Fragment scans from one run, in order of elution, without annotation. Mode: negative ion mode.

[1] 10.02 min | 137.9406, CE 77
111.938 999
137.941 759

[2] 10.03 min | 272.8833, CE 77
99.926 360
116.929 999
177.903 34
254.871 45
272.883 147

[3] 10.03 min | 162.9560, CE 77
109.942 229
118.993 538
135.945 999

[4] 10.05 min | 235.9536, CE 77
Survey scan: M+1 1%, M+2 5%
61.988 999
121.041 59

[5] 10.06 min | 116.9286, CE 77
53.907 12
59.014 52
73.030 14
84.080 12
99.926 308
112.847 11
116.929 999

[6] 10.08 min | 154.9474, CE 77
59.014 884
76.970 249
78.959 167
94.981 31
154.947 999

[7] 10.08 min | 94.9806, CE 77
76.970 999
94.981 692

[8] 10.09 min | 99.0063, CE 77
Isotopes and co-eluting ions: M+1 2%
41.999 35
59.014 999

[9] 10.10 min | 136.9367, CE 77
111.938 999

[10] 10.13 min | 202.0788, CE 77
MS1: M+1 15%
59.014 999
122.876 266
124.954 294
135.946 252
137.941 495
170.998 222

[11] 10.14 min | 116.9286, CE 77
41.973 12
45.029 12
59.014 61
69.088 13
99.926 278
102.045 14
105.862 13
116.929 999

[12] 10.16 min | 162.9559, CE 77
61.988 30
109.942 237
118.993 630
135.945 999

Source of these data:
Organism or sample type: Mus musculus
Mass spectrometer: Thermo orbitrap exploris 240
Preparation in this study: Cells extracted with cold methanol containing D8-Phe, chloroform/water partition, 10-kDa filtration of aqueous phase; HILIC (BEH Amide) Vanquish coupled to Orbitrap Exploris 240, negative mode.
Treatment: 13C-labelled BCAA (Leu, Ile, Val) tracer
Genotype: control (empty vector)
Time: 2 h
Material: differentiated brown adipocytes
Run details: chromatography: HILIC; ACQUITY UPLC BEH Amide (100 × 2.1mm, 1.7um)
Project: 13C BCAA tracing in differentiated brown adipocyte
